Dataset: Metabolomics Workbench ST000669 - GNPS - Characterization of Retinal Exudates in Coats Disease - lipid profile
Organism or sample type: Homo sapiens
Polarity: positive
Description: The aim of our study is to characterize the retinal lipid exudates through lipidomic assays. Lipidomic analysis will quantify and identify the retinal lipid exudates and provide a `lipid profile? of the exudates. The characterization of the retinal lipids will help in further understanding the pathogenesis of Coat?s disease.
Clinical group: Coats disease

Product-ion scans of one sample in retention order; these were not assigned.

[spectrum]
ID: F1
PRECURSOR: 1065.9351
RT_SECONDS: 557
MZ,I(rel)
149.0230,149
167.0357,40
261.1483,58
279.1586,80
360.3499,48
391.2827,999
640.6252,813
675.6640,257
1065.9347,288

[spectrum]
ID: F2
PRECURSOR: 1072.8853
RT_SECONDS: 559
MZ,I(rel)
149.0238,37
279.2312,57
367.3360,457
369.3517,999
391.2848,200
413.2656,45
414.2713,50
647.5751,499
664.5867,37
681.6245,53
682.6117,275
1072.8826,527

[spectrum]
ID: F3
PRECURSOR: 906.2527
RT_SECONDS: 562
MZ,I(rel)
184.0741,115
221.0839,30
281.0513,35
295.1014,18
341.0177,41
355.0701,132
429.0892,164
577.5196,26
578.5195,55
579.5270,25
588.4732,16
605.4749,43
606.4787,32
614.4725,19
631.4982,25
632.4957,43
633.5015,48
640.6296,21
870.7187,36
888.7256,29
889.7364,22
906.2554,999

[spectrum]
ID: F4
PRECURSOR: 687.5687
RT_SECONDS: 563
MZ,I(rel)
147.1171,20
161.1324,24
301.2147,40
318.2123,18
319.2254,223
369.3501,590
687.5613,999

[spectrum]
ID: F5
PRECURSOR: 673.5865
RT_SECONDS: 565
MZ,I(rel)
135.1186,37
147.1200,27
161.1336,73
175.1521,46
203.1793,33
230.1962,28
233.2318,49
287.2753,31
304.2305,48
305.2434,80
358.3452,61
367.3261,130
367.3444,35
369.3487,879
370.3349,40
370.3571,179
371.3461,40
371.3675,61
381.3137,72
382.3189,67
638.6157,207
673.5849,999

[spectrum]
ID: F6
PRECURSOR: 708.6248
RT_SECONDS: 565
MZ,I(rel)
161.1301,34
175.1496,27
277.2155,54
295.2266,131
305.2485,33
367.3361,102
369.3516,889
370.3546,102
371.3612,59
663.5709,63
673.5878,280
708.6229,999

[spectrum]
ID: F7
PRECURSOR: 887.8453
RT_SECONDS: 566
MZ,I(rel)
88.1133,103
184.0704,30
275.2043,37
552.4980,112
575.4852,72
576.5008,116
577.5087,127
578.5145,231
587.4708,48
588.4635,118
590.4515,30
590.4833,102
613.4564,68
613.4845,108
614.4871,351
782.7348,70
786.5756,62
800.7161,35
852.7130,36
870.7216,999
887.8380,793

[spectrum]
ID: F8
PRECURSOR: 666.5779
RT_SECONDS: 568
MZ,I(rel)
135.1177,58
148.1201,67
149.1340,55
161.1310,70
180.1468,53
234.2312,85
259.2318,53
277.2171,108
278.2178,116
279.2170,126
295.2258,104
296.2274,339
297.2324,296
298.2378,120
311.2954,55
369.3473,603
370.3514,976
371.3569,999
372.3610,358
649.2955,230
649.5935,121
666.5765,737

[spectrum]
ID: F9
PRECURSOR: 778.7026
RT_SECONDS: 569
MZ,I(rel)
116.1431,302
193.0148,63
209.0134,102
221.0483,306
237.0425,151
253.0365,60
369.3487,559
461.2926,102
473.3011,53
473.3306,342
479.3089,60
479.4086,89
491.3258,55
491.3450,221
507.3356,82
617.1715,56
725.6097,98
741.5550,87
743.5955,453
743.6196,999
761.6109,193
761.6396,327

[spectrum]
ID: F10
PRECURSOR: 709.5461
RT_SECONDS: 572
MZ,I(rel)
295.2317,5
341.2076,107
368.3366,9
369.3493,45
370.3530,54
411.3712,9
412.3506,6
412.3666,11
674.5886,30
692.5941,12
709.5490,999

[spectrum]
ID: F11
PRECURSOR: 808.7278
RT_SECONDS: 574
MZ,I(rel)
59.0636,14
88.1135,210
146.1526,23
184.0737,70
521.4540,15
523.4640,19
549.4824,85
551.5054,23
563.4678,14
577.5151,88
625.5052,19
749.4976,12
749.5463,17
749.5578,18
749.5712,12
750.6029,30
757.5676,15
773.6063,15
791.6442,27
791.7014,21
806.0341,10
808.7213,999

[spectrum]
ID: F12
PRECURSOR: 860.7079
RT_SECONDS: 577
MZ,I(rel)
88.1134,613
184.0731,40
547.4735,72
549.4865,339
551.5018,34
561.4335,42
561.4603,57
573.4634,42
573.4907,91
575.5023,185
580.5078,40
601.5200,999
603.5319,123
615.4754,33
759.5666,36
825.6969,38
825.7707,47
842.7941,32
843.7025,319

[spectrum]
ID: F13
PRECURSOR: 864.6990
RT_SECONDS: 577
MZ,I(rel)
88.1144,15
257.2093,16
285.2243,17
287.2387,12
519.4363,42
543.4349,112
545.4478,11
549.4896,18
551.5065,30
565.4169,35
565.4880,30
577.5162,15
591.4912,146
605.4586,13
623.4908,41
647.4985,14
829.7066,280
846.7690,11
847.6843,56
847.7274,46
847.7629,13
864.7037,999

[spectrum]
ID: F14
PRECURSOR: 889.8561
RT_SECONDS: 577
MZ,I(rel)
88.1135,39
277.2154,94
278.2195,37
577.5165,87
578.5208,217
589.4769,102
590.4830,201
615.4934,151
616.4955,358
784.7532,36
872.7371,999
889.8573,392

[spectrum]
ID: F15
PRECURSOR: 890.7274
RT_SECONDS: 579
MZ,I(rel)
277.2157,78
545.4525,58
569.4550,51
575.4977,57
577.5152,166
579.5292,247
589.4767,266
590.4819,34
591.4923,276
603.5270,30
616.4960,32
617.5084,507
855.7357,40
873.7440,999

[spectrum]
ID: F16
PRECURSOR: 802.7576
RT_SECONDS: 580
MZ,I(rel)
184.0735,207
262.2524,47
264.2686,215
502.4959,139
520.5059,152
522.5205,116
528.5095,42
546.5175,36
784.7463,999
802.7542,382

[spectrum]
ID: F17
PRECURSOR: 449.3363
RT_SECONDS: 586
MZ,I(rel)
59.0625,999
449.3424,464

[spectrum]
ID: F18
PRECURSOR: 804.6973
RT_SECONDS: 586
MZ,I(rel)
184.0718,61
266.2837,15
284.2949,16
413.2628,22
414.2692,21
504.5120,22
505.4220,45
507.4408,135
509.4497,40
519.4381,97
521.4473,22
522.5233,143
540.5286,64
545.4604,15
547.4615,29
559.4702,33
561.4819,20
587.4990,114
601.5150,31
786.7632,99
787.6829,26
804.6954,999

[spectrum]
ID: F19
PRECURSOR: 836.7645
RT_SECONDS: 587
MZ,I(rel)
88.1135,283
184.0749,12
549.4865,39
575.5153,12
577.5167,170
777.5935,19
836.7609,999

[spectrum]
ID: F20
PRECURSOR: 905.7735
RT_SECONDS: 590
MZ,I(rel)
102.1292,120
184.0736,203
301.1420,34
559.4673,41
565.4244,112
584.4825,48
604.4980,48
606.4931,40
801.6812,50
804.6396,31
804.6793,90
804.7272,31
818.7113,38
823.6675,207
829.7045,999
870.7145,32
888.7198,59
888.7578,32
888.7795,87
903.2638,33

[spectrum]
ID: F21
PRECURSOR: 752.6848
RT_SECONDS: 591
MZ,I(rel)
88.1136,210
181.0533,7
361.2669,18
369.3519,33
389.3027,15
453.4044,10
467.4033,18
479.3951,13
493.4130,16
493.4281,8
495.4276,31
507.4501,42
535.4399,15
535.4698,47
551.4911,16
563.4976,41
593.5410,11
611.5485,12
717.6608,22
735.5333,9
735.7305,13
752.6760,999

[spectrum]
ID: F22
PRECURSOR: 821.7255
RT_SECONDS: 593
MZ,I(rel)
519.4363,36
520.4424,66
521.4458,189
522.4514,170
523.4610,158
524.4648,95
547.4622,20
548.4686,17
549.4764,15
550.4822,15
574.4802,9
575.4914,19
576.4961,20
577.5074,11
578.5031,10
601.5097,37
602.5208,49
603.5222,123
604.5231,153
804.7025,46
804.7713,34
821.7243,999

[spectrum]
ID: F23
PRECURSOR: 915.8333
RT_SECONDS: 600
MZ,I(rel)
88.1135,79
601.5178,31
602.5227,63
603.5310,506
604.5356,999
616.5004,59
898.7518,267

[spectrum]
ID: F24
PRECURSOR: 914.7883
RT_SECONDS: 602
MZ,I(rel)
88.1134,72
601.5153,70
603.5317,999
605.5460,34
615.4937,55
897.7448,210
914.7801,993

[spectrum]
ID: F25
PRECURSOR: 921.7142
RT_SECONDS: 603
MZ,I(rel)
287.2374,53
311.2376,63
337.2726,78
573.4849,69
574.4881,123
575.5012,640
576.5040,999
599.5007,373
600.5040,711
601.5154,83
602.5162,169
621.4849,57
622.4876,117
623.4995,241
624.5029,508
626.5177,102
647.4987,121
648.5027,304
650.5184,66
886.7328,55
904.7426,621
918.8133,49

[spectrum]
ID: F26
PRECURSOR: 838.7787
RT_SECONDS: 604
MZ,I(rel)
59.0641,11
88.1138,246
184.0721,16
429.3709,16
551.4983,74
565.4785,10
578.5125,8
579.5240,49
761.5068,14
773.5445,11
791.5568,12
838.7744,999

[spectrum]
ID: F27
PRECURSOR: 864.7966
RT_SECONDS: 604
MZ,I(rel)
88.1135,357
551.5001,32
577.5167,101
605.5459,14
829.6963,13
847.7181,13
864.7911,999

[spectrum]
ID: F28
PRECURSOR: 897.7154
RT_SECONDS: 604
MZ,I(rel)
261.2213,42
263.2375,33
337.2744,33
574.4877,35
575.5010,43
576.5054,66
597.4849,233
598.4885,448
599.5013,577
600.5032,999
601.5164,254
602.5197,496
624.5027,46
862.7277,91
880.7425,728
894.8947,33

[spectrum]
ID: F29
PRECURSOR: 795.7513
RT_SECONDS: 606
MZ,I(rel)
494.4257,35
495.4390,482
496.4419,999
521.4538,499
522.4581,929
523.4703,58
524.4721,115
549.4844,137
550.4895,364
552.5038,41
577.5161,347
578.5194,928
778.6949,39

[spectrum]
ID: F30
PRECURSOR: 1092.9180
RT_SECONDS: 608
MZ,I(rel)
184.0744,28
245.0806,78
407.2552,28
451.2460,145
479.2405,42
491.3152,79
497.3631,65
535.3001,29
703.5225,90
761.6031,56
767.6489,67
787.5818,278
808.5890,27
809.5854,19
810.5830,51
972.8156,19
973.8157,153
1027.8274,21
1027.8583,18
1057.8698,374
1074.9360,18
1092.9062,999

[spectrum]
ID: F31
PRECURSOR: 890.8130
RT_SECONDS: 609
MZ,I(rel)
88.1136,268
575.4954,14
577.5158,125
578.5204,11
579.5303,150
603.5291,80
605.5479,13
617.5042,11
872.8423,9
873.7371,36
887.9522,9
890.8038,999

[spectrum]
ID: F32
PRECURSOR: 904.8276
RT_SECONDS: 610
MZ,I(rel)
88.1131,27
102.1290,474
184.0735,39
817.7024,17
869.8416,14
886.8481,22
904.8207,999

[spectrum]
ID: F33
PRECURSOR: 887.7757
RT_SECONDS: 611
MZ,I(rel)
59.0629,84
263.2363,14
313.2703,12
337.2710,9
565.5021,11
573.4803,53
575.4954,110
577.4975,19
577.5229,21
582.8401,17
589.5145,13
599.4933,108
601.5092,54
614.8801,19
786.5907,19
837.7060,16
855.7305,14
855.7625,9
869.8397,55
870.7204,15
870.7673,9
887.7736,999

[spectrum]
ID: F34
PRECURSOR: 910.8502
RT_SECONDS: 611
MZ,I(rel)
264.2690,150
589.5193,45
601.5170,37
610.5864,42
612.6021,185
613.5101,45
892.8414,999
893.7590,67
910.8476,296

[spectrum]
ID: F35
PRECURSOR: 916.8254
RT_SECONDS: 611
MZ,I(rel)
88.1135,248
601.5150,18
603.5336,88
605.5476,302
615.4977,10
617.5132,13
815.6971,10
899.7690,58
916.8198,999

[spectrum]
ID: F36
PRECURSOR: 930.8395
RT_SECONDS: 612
MZ,I(rel)
88.1134,24
102.1287,331
895.8494,19
912.8748,16
913.8490,12
930.8381,999

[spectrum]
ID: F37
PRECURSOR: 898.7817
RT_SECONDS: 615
MZ,I(rel)
261.2211,46
263.2368,75
265.2526,37
337.2734,46
339.2889,58
575.5004,141
597.4829,41
599.4966,896
601.5118,999
603.5289,339
625.5147,140
863.7407,96
881.7500,738
895.9014,42
898.7737,905

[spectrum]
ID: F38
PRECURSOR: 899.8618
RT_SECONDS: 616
MZ,I(rel)
261.2209,32
263.2364,46
339.2892,38
575.4998,69
576.5040,120
578.5168,39
598.4879,46
599.4986,536
600.5012,864
601.5135,656
602.5157,999
603.5311,140
604.5336,273
625.5140,61
626.5179,137
864.7448,91
882.7535,745
896.9008,37

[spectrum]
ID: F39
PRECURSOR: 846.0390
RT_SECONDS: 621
MZ,I(rel)
184.0732,150
261.2196,61
523.4673,415
545.4739,74
546.5707,155
547.4383,44
547.4725,322
548.5041,133
548.5797,52
549.4839,999
551.5030,227
551.5278,44
573.4756,438
573.4978,147
575.4816,151
575.5055,231
577.5018,274
577.5236,81
601.5124,293
601.5278,147
605.5434,116
605.5715,62

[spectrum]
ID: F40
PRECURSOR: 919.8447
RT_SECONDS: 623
MZ,I(rel)
88.1132,160
613.8896,491
614.8937,999
615.8932,173
919.8446,592

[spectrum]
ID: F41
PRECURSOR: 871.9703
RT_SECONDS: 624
MZ,I(rel)
175.1413,76
184.0763,95
549.4892,77
550.4921,77
551.5031,174
572.5667,167
573.4791,482
574.4868,69
575.5012,999
576.4948,138
577.5110,148
597.4808,161
598.4816,60
598.5922,60
599.4709,70
599.5026,714
601.5308,60
604.5322,61
784.5838,196
784.6177,69
855.7361,253
855.7802,72

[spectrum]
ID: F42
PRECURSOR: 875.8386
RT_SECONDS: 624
MZ,I(rel)
263.2373,72
264.2407,34
265.2523,37
313.2739,39
575.4980,679
576.5007,902
577.5126,659
578.5154,866
601.5128,679
602.5167,999
603.5323,65
604.5328,143
840.7442,62
858.7554,358
872.9836,46

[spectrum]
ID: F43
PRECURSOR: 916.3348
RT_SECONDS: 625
MZ,I(rel)
610.8705,71
611.8755,707
612.8822,655
613.8889,274
614.8913,30
916.3312,999

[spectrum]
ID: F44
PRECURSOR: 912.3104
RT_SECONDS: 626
MZ,I(rel)
264.2693,22
591.5320,8
606.8439,22
607.8525,217
608.8565,278
609.8607,253
610.8701,159
611.8745,126
612.8849,60
613.8646,9
613.8896,33
614.6270,11
630.6147,15
631.6006,11
894.8612,76
905.7507,42
912.3103,999

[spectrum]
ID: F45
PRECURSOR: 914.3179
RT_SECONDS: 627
MZ,I(rel)
264.2670,13
608.8581,30
609.8634,331
610.8716,362
611.8762,277
612.8851,151
613.8880,65
895.8627,71
914.3223,999

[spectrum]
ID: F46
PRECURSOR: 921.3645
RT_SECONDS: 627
MZ,I(rel)
609.8571,13
610.8647,13
612.8754,11
613.8870,62
614.8893,209
615.8928,321
616.8979,300
617.8987,11
921.3524,999

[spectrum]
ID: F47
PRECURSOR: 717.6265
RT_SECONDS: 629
MZ,I(rel)
147.1180,41
148.1207,31
161.1314,46
184.0717,70
369.3516,355
370.3542,838
371.3583,999
372.3611,324
717.6163,991

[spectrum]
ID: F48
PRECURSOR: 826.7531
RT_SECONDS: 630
MZ,I(rel)
524.4727,68
525.4775,63
551.4998,262
552.5042,883
553.5073,999
580.5320,48
581.5389,69

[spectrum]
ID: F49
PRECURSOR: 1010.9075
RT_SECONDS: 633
MZ,I(rel)
102.1283,242
103.1323,10
152.1077,8
184.0752,12
369.3488,44
370.3440,22
577.5127,76
589.5147,8
603.5244,41
876.7775,80
876.8056,94
880.7275,11
928.8115,8
993.7806,8
993.8563,8
1010.9039,999

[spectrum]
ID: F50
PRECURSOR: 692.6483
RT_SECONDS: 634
MZ,I(rel)
369.3510,437
370.3541,999
371.3578,659

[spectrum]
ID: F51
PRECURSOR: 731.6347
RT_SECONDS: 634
MZ,I(rel)
59.0625,457
125.0032,51
184.0724,999
370.3542,83
714.5347,38

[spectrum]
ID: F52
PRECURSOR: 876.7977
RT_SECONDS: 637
MZ,I(rel)
265.2521,38
575.5007,211
577.5129,999
579.5301,194
603.5284,808
859.7691,71
876.7905,672

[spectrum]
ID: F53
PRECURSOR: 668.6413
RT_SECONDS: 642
MZ,I(rel)
369.3505,395
370.3542,999
371.3578,703

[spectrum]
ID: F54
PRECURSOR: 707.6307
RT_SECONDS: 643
MZ,I(rel)
59.0623,999
59.0883,52
184.0689,69
185.0722,31
385.3617,33
409.3784,142
410.3699,68
592.5666,41
647.1649,57
690.7573,44

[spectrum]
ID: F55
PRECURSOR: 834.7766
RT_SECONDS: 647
MZ,I(rel)
184.0722,27
369.3485,281
449.3557,22
535.5047,364
537.5204,553
547.4572,26
549.4700,44
549.4854,82
561.5201,678
563.5377,240
575.4703,23
575.5060,117
577.5241,40
589.5179,24
589.5516,184
774.5738,31
817.7126,68
817.7532,100
817.7805,34
834.7866,999

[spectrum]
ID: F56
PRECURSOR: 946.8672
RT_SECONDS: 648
MZ,I(rel)
88.1135,52
165.0908,45
441.3704,32
442.3754,51
443.3780,35
845.7256,35
858.7309,188
859.7366,999

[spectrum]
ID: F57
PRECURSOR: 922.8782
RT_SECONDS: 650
MZ,I(rel)
74.0977,17
88.1133,136
184.0720,15
265.2449,15
265.2672,12
339.2916,22
577.4965,13
577.5198,65
577.5421,13
579.5254,22
601.4861,14
603.5354,351
605.5447,394
607.5595,83
623.5203,18
631.5424,28
631.5814,46
904.9089,17
922.8710,999

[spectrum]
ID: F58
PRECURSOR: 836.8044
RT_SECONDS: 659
MZ,I(rel)
537.5198,780
551.4995,72
563.5372,999
577.5156,151
591.5665,40
819.7729,149
836.7975,610

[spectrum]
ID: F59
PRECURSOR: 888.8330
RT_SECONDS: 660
MZ,I(rel)
587.5349,99
589.5521,999
591.5655,363
601.5176,64
603.5314,124
615.5646,43
871.8031,165
888.8259,809

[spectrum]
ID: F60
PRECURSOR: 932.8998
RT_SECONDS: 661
MZ,I(rel)
577.5148,131
603.5317,421
605.5457,270
631.5626,314
633.5781,999
635.5911,47
659.5923,156
845.7304,33
915.8292,47
